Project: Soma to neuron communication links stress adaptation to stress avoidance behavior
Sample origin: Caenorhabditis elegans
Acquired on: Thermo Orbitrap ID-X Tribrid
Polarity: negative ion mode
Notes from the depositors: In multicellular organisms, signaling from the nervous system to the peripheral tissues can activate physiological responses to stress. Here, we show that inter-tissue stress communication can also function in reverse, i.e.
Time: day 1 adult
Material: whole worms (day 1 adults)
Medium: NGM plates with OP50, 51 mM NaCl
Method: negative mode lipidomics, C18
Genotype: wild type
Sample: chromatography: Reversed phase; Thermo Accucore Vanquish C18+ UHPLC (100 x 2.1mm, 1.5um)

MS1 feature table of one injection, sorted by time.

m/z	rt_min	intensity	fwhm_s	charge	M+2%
319.140	15.64	9.9e4	33	-	-
365.267	15.64	8.8e4	17	-	-
827.589	15.64	8.3e4	8	-	-
928.625	15.64	8.2e4	6	-	-
337.236	15.64	5.8e4	9	-	-
949.640	15.64	5.7e4	6	-	-
625.505	15.66	5.3e5	14	1	-
675.520	15.66	1.9e5	8	1	-
832.663	15.66	8.3e4	6	-	-
313.078	15.69	2.2e5	5	-	-
856.643	15.69	1.9e5	8	1	-
311.296	15.69	7.4e4	166	-	-
716.510	15.72	2.7e5	6	1	-
689.492	15.72	1.7e5	6	-	-
800.580	15.72	1.6e5	6	-	-
742.575	15.72	1.5e5	6	1	-
910.653	15.72	1.5e5	8	-	-
699.520	15.72	1.1e5	8	1	-
775.551	15.72	1.0e5	8	-	-
696.521	15.72	9.1e4	6	-	-
738.345	15.74	5.0e5	8	1	-
624.557	15.74	5.0e5	9	1	-
967.695	15.74	4.1e5	8	1	-
802.596	15.74	2.2e5	11	1	-
325.311	15.74	5.3e4	17	-	-
656.585	15.77	4.2e5	6	1	-
819.659	15.77	3.1e5	9	1	-
791.555	15.77	1.2e5	6	-	-
416.022	15.77	5.5e4	40	-	-
1324.113	15.79	2.4e5	6	1	-
776.559	15.79	2.1e5	8	1	-
728.602	15.79	2.0e5	8	-	-
1482.125	15.79	8.5e4	11	1	-
758.568	15.79	8.5e4	8	-	-
589.323	15.79	7.2e4	17	-	-
640.552	15.79	6.7e4	8	-	-
369.228	15.79	5.2e4	14	-	-
1490.116	15.82	4.7e5	8	1	53
630.523	15.82	2.8e5	8	1	34
1340.107	15.82	1.8e5	6	1	-
708.539	15.82	1.3e5	8	-	-
755.531	15.82	1.1e5	6	-	-
413.327	15.82	6.9e4	44	-	-
389.291	15.82	6.8e4	107	-	-
575.307	15.82	6.7e4	82	-	-
814.641	15.82	5.7e4	9	-	-
826.557	15.84	4.2e5	8	1	-
1460.104	15.84	3.5e5	5	1	-
1444.111	15.84	1.9e5	9	1	47
744.510	15.84	1.5e5	6	-	-
778.575	15.84	1.2e5	11	-	-
499.291	15.84	6.1e4	24	-	-
340.294	15.84	5.9e4	43	-	-
796.546	15.87	2.0e5	8	1	-
1498.121	15.87	1.8e5	6	1	-
702.516	15.87	1.6e5	9	-	-
740.604	15.87	8.1e4	8	-	-
435.260	15.87	6.9e4	338	-	-
359.244	15.87	6.3e4	38	-	-
834.563	15.89	1.8e5	8	1	-
501.234	15.89	6.7e4	72	-	-
519.317	15.89	6.3e4	12	-	-
849.669	15.92	3.1e5	8	1	-
1487.190	15.92	1.9e5	8	1	65
858.622	15.92	8.5e4	6	-	-
559.349	15.92	5.8e4	9	-	-
339.254	15.92	5.8e4	26	-	-
270.252	15.92	5.6e4	11	-	-
689.567	15.94	2.7e5	11	1	-
662.549	15.94	1.6e5	9	1	-
817.643	15.97	2.1e5	9	1	-
772.631	15.97	1.5e5	9	-	-
831.607	15.97	1.3e5	6	-	-
910.653	15.97	1.2e5	8	-	-
807.615	15.97	1.0e5	8	-	-
893.674	15.97	8.9e4	8	-	-
681.604	15.99	5.0e5	6	1	-
680.511	15.99	9.8e4	12	-	-
332.143	15.99	6.4e4	61	-	-
325.129	15.99	6.1e4	41	-	-
531.245	15.99	5.8e4	14	-	-
349.186	15.99	5.4e4	15	-	-
387.275	15.99	5.3e4	46	-	-
711.614	16.02	5.3e5	8	-	-
794.570	16.02	4.3e5	8	-	-
796.584	16.02	1.1e5	9	-	-
289.993	16.02	6.9e4	41	-	-
441.322	16.02	6.3e4	8	-	-
369.155	16.04	7.8e4	103	-	-
819.657	16.04	7.1e4	9	-	-
521.260	16.04	5.6e4	24	-	-
893.695	16.07	3.5e5	6	1	-
620.562	16.07	2.0e5	8	-	-
683.558	16.07	1.7e5	6	-	-
423.384	16.07	7.9e4	33	-	-
315.218	16.07	5.7e4	129	-	-
416.237	16.07	5.5e4	53	-	-
716.601	16.10	2.6e5	8	-	-
757.621	16.10	2.3e5	9	-	-
654.568	16.10	2.1e5	8	-	-
789.625	16.10	1.9e5	6	1	-
899.626	16.10	1.0e5	6	-	-
339.145	16.10	8.1e4	41	-	-
455.338	16.10	6.7e4	123	-	-
403.161	16.10	6.5e4	72	-	-
404.200	16.10	6.4e4	27	-	-
367.249	16.10	6.0e4	23	-	-
591.339	16.10	5.8e4	65	-	-
331.213	16.10	5.4e4	33	-	-
906.666	16.12	5.2e5	6	1	-
830.627	16.12	5.1e5	9	1	-
944.612	16.12	3.5e5	6	-	-
713.595	16.12	2.6e5	6	-	-
930.688	16.12	2.4e5	6	-	-
703.565	16.12	1.9e5	6	-	-
943.670	16.12	1.9e5	14	1	-
1068.901	16.12	1.5e5	6	-	-
489.270	16.12	1.5e5	27	-	-
798.563	16.12	1.5e5	12	1	-
585.329	16.12	1.4e5	9	-	-
1458.123	16.12	8.3e4	9	-	-
399.275	16.12	7.5e4	78	-	-
1434.122	16.12	7.1e4	6	-	-
465.234	16.12	7.0e4	105	-	-
434.211	16.12	7.0e4	103	-	-
515.322	16.12	6.0e4	27	-	-
469.353	16.12	5.9e4	41	-	-
509.260	16.12	5.6e4	33	-	-
922.653	16.15	3.8e5	9	1	-
814.595	16.15	1.6e5	8	1	-
491.249	16.15	1.6e5	47	-	-
835.627	16.15	1.6e5	9	-	-
798.601	16.15	1.5e5	6	-	-
533.297	16.15	1.2e5	78	-	-
505.265	16.15	1.1e5	187	-	-
353.197	16.15	8.9e4	193	-	-
547.312	16.15	8.5e4	135	-	-
385.150	16.15	7.5e4	52	-	-
545.260	16.15	6.0e4	24	-	-
369.228	16.15	5.7e4	24	-	-
346.159	16.15	5.2e4	20	-	-
639.520	16.17	5.4e5	12	1	-
796.547	16.17	2.9e5	8	1	-
417.249	16.17	1.2e5	352	-	-
360.174	16.17	7.2e4	33	-	-
864.643	16.17	6.3e4	8	-	-
563.271	16.17	6.2e4	32	-	-
843.638	16.17	6.0e4	8	-	-
485.275	16.17	5.2e4	41	-	-
836.577	16.20	1.4e5	6	-	-
545.296	16.20	8.8e4	40	-	-
654.495	16.20	8.3e4	9	-	-
627.476	16.20	6.6e4	9	-	-
687.520	16.22	2.9e5	6	1	-
686.594	16.22	2.7e5	6	-	-
677.491	16.22	2.7e5	6	1	-
763.551	16.22	2.6e5	6	-	-
726.625	16.22	1.9e5	8	-	-
684.520	16.22	1.8e5	6	-	-
898.653	16.22	1.7e5	8	1	-
925.786	16.22	8.2e4	6	-	-
499.328	16.22	5.6e4	24	-	-
782.570	16.25	4.4e5	8	1	11
822.562	16.25	1.8e5	8	1	-
811.594	16.25	1.6e5	6	1	-
289.998	16.25	7.5e4	34	-	-
365.267	16.25	6.4e4	8	-	-
334.159	16.25	6.3e4	38	-	-
435.260	16.25	5.6e4	26	-	-
852.572	16.27	2.5e5	9	1	-
519.245	16.27	6.1e4	32	-	-
519.317	16.27	5.6e4	18	-	-
466.310	16.27	5.2e4	38	-	-
816.655	16.30	2.0e5	6	-	-
768.591	16.30	1.4e5	8	-	-
949.685	16.30	1.3e5	6	1	-
975.698	16.30	1.3e5	6	-	-
379.197	16.30	1.2e5	260	-	-
840.573	16.30	8.1e4	8	-	-
353.269	16.30	7.0e4	17	-	-
766.575	16.32	3.3e5	9	1	-
680.583	16.32	2.2e5	8	1	-
383.171	16.32	6.8e4	24	-	-
507.281	16.32	5.5e4	11	-	-
469.244	16.32	5.3e4	12	-	-
1486.158	16.35	5.6e5	8	1	39
491.408	16.35	4.2e5	8	1	-
626.573	16.35	2.4e5	8	-	-
742.610	16.35	1.7e5	6	-	-
287.186	16.35	1.4e5	34	-	-
620.562	16.35	1.2e5	9	-	-
645.558	16.35	1.0e5	6	-	-
805.571	16.35	9.6e4	9	-	-
292.192	16.35	9.2e4	110	-	-
432.232	16.35	7.7e4	59	-	-
375.239	16.35	7.4e4	78	-	-
507.245	16.35	7.0e4	75	-	-
341.124	16.35	6.2e4	18	-	-
445.280	16.35	6.1e4	30	-	-
388.205	16.35	5.9e4	14	-	-
387.275	16.35	5.8e4	12	-	-
473.202	16.35	5.6e4	20	-	-
325.311	16.35	5.4e4	30	-	-
695.582	16.37	2.5e5	6	-	-
375.202	16.37	2.0e5	915	-	-
288.998	16.37	1.3e5	87	-	-
491.286	16.37	6.9e4	43	-	-
362.190	16.37	5.7e4	12	-	-
427.270	16.37	5.3e4	20	-	-
759.601	16.40	4.2e5	8	1	-
1460.143	16.40	3.9e5	6	1	53
295.228	16.40	8.5e4	21	-	-
575.344	16.40	8.0e4	34	-	-
421.244	16.40	8.0e4	37	-	-
914.645	16.40	6.4e4	6	-	-
367.249	16.40	6.1e4	14	-	-
393.213	16.40	5.7e4	30	-	-
325.275	16.40	5.4e4	20	-	-
798.562	16.43	5.0e5	9	1	-
359.207	16.43	1.5e5	694	-	-
942.640	16.43	1.2e5	8	-	-
310.202	16.43	1.0e5	163	-	-
667.542	16.43	7.8e4	6	-	-
537.346	16.43	7.5e4	155	-	-
339.181	16.43	6.1e4	20	-	-
845.674	16.45	4.4e5	9	-	-
585.510	16.45	3.6e5	6	1	-
341.197	16.45	1.2e5	145	-	-
664.588	16.45	1.1e5	8	1	-
847.681	16.45	8.3e4	6	-	-
779.555	16.45	7.0e4	6	-	-
365.267	16.45	6.4e4	8	-	-
397.296	16.45	5.7e4	67	-	-
689.536	16.48	2.7e5	9	1	-
981.711	16.48	1.9e5	6	-	-
694.599	16.48	1.3e5	6	-	-
785.589	16.48	8.6e4	6	-	-
272.122	16.48	5.7e4	96	-	-
828.656	16.50	4.6e5	6	-	-
656.584	16.50	2.7e5	8	-	-
641.547	16.53	4.6e5	8	1	-
732.554	16.53	2.0e5	8	-	-
710.630	16.53	1.5e5	6	-	-
271.082	16.53	8.2e4	40	-	-
432.953	16.53	7.2e4	35	-	-
371.244	16.53	6.8e4	46	-	-
591.302	16.53	6.4e4	37	-	-
858.666	16.55	4.4e5	8	-	-
750.586	16.55	2.9e5	6	-	-
1472.144	16.55	2.7e5	8	1	-
1488.136	16.55	2.6e5	6	1	-
726.590	16.55	2.3e5	8	-	-
768.634	16.55	2.2e5	11	-	-
668.553	16.55	2.0e5	6	-	-
672.607	16.55	1.6e5	6	-	-
281.139	16.55	9.5e4	52	-	-
483.332	16.55	7.8e4	17	-	-
754.618	16.58	5.1e5	6	1	-
702.543	16.58	4.1e5	8	-	-
654.568	16.58	3.8e5	6	1	-
313.078	16.58	2.8e5	6	-	-
684.577	16.58	2.0e5	6	-	-
696.578	16.58	1.9e5	6	-	-
697.572	16.58	1.9e5	9	-	-
712.573	16.58	1.7e5	6	-	-
701.575	16.58	1.3e5	11	-	-
738.588	16.58	1.2e5	8	-	-
796.632	16.58	9.8e4	6	-	-
698.593	16.58	9.3e4	6	-	-
387.275	16.58	6.4e4	37	-	-
415.306	16.58	6.0e4	14	-	-
513.307	16.58	5.3e4	12	-	-
728.505	16.60	2.8e5	8	-	-
728.614	16.60	2.5e5	8	-	-
1480.109	16.60	2.2e5	9	1	67
463.218	16.60	1.4e5	15	-	-
758.523	16.60	1.1e5	8	-	-
824.661	16.60	1.1e5	8	-	-
1498.153	16.60	8.8e4	9	-	-
289.093	16.60	8.5e4	59	-	-
300.153	16.60	8.1e4	34	-	-
559.312	16.60	6.4e4	85	-	-
416.022	16.60	6.1e4	14	-	-
668.511	16.63	1.6e5	5	-	-
627.521	16.63	1.2e5	9	-	-
726.626	16.63	7.5e4	6	-	-
427.197	16.63	7.5e4	59	-	-
257.239	16.63	5.6e4	9	-	-
667.543	16.65	3.8e5	12	-	-
791.554	16.65	2.2e5	11	1	-
741.624	16.65	2.0e5	11	-	-
863.684	16.65	9.1e4	6	-	-
515.250	16.65	7.0e4	55	-	-
487.291	16.65	6.8e4	30	-	-
814.641	16.68	2.9e5	8	1	-
800.661	16.68	2.8e5	6	1	-
732.599	16.68	2.4e5	6	-	-
844.650	16.68	1.6e5	8	-	-
770.616	16.68	1.4e5	11	-	-
455.228	16.68	6.8e4	161	-	-
770.570	16.68	6.4e4	11	-	-
390.185	16.68	6.1e4	58	-	-
447.260	16.68	5.4e4	32	-	-
743.640	16.70	4.9e5	6	1	-
927.677	16.70	3.8e5	6	-	-
639.520	16.70	2.9e5	11	1	-
686.594	16.70	2.3e5	6	-	-
808.585	16.70	1.9e5	6	-	-
626.548	16.70	1.6e5	8	-	-
746.570	16.70	1.4e5	6	-	-
397.332	16.70	6.8e4	30	-	-
427.233	16.70	6.5e4	59	-	-
878.699	16.73	5.0e5	15	1	-
785.589	16.73	4.9e5	9	-	-
664.588	16.73	3.6e5	8	1	-
891.696	16.73	1.6e5	6	-	-
900.669	16.73	1.5e5	6	-	-
780.589	16.73	1.3e5	8	-	-
727.609	16.73	1.1e5	9	-	-
268.236	16.73	9.3e4	29	-	-
727.551	16.73	6.1e4	8	-	-
469.353	16.73	5.4e4	26	-	-
907.711	16.76	2.4e5	8	1	-
840.573	16.76	1.9e5	11	-	-
694.599	16.76	1.8e5	8	-	-
820.534	16.76	1.5e5	9	-	-
836.579	16.76	1.1e5	9	-	-
346.260	16.76	1.0e5	76	-	-
503.250	16.76	8.7e4	30	-	-
367.249	16.76	6.4e4	24	-	-
420.232	16.76	6.3e4	27	-	-
940.670	16.76	6.2e4	8	-	-
383.171	16.76	6.0e4	30	-	-
462.242	16.76	5.8e4	21	-	-
1490.154	16.78	3.6e5	6	1	-
727.573	16.78	1.2e5	6	-	-
559.276	16.78	6.5e4	11	-	-
465.234	16.78	6.3e4	32	-	-
441.322	16.78	5.5e4	27	-	-
559.349	16.78	5.4e4	12	-	-
425.291	16.78	5.3e4	17	-	-
704.558	16.81	5.6e5	8	1	-
861.641	16.81	5.5e5	6	1	-
730.533	16.81	5.4e5	8	-	-
703.552	16.81	5.1e5	8	-	-
671.558	16.81	3.1e5	8	-	-
834.622	16.81	2.7e5	6	1	-
1486.156	16.81	2.4e5	8	1	-
730.630	16.81	2.0e5	6	-	-
519.317	16.81	7.1e4	35	-	-
371.244	16.81	7.0e4	24	-	-
413.290	16.81	6.8e4	35	-	-
535.312	16.81	6.7e4	15	-	-
367.285	16.81	6.7e4	30	-	-
429.286	16.81	5.5e4	14	-	-
1461.146	16.83	1.5e5	6	-	-
1484.141	16.83	1.3e5	8	1	-
773.616	16.83	1.3e5	6	-	-
726.624	16.83	1.3e5	6	1	-
457.280	16.83	9.9e4	32	-	-
770.601	16.83	8.7e4	14	-	-
549.292	16.83	7.4e4	24	-	-
355.249	16.83	6.6e4	26	-	-
299.259	16.83	6.4e4	30	-	-
411.311	16.83	6.0e4	21	-	-
507.245	16.83	5.9e4	23	-	-
483.333	16.83	5.2e4	15	-	-
874.653	16.86	5.0e5	14	1	-
848.638	16.86	2.9e5	9	1	-
793.570	16.86	1.3e5	11	-	-
311.150	16.86	8.5e4	32	-	-
325.202	16.86	8.3e4	29	-	-
547.276	16.86	8.2e4	29	-	-
339.145	16.86	7.4e4	29	-	-
435.260	16.86	7.4e4	27	-	-
289.166	16.86	7.3e4	24	-	-
403.270	16.86	7.1e4	30	-	-
475.291	16.86	6.6e4	21	-	-
413.327	16.86	5.9e4	23	-	-
485.239	16.86	5.7e4	23	-	-
441.249	16.86	5.4e4	15	-	-
434.211	16.86	5.3e4	26	-	-
796.585	16.88	4.2e5	8	1	-
957.687	16.88	3.4e5	9	1	-
912.669	16.88	9.5e4	8	-	-
261.134	16.88	8.5e4	30	-	-
418.216	16.88	7.7e4	27	-	-
274.138	16.88	7.6e4	27	-	-
360.174	16.88	6.7e4	33	-	-
369.155	16.88	6.5e4	32	-	-
353.269	16.88	6.4e4	29	-	-
547.312	16.88	6.0e4	27	-	-
485.275	16.88	5.7e4	20	-	-
341.124	16.88	5.5e4	30	-	-
561.328	16.88	5.2e4	20	-	-
529.302	16.88	5.2e4	24	-	-
740.641	16.91	2.4e5	6	-	-
866.589	16.91	1.3e5	6	-	-
878.661	16.91	1.1e5	6	-	-
369.301	16.91	9.3e4	32	-	-
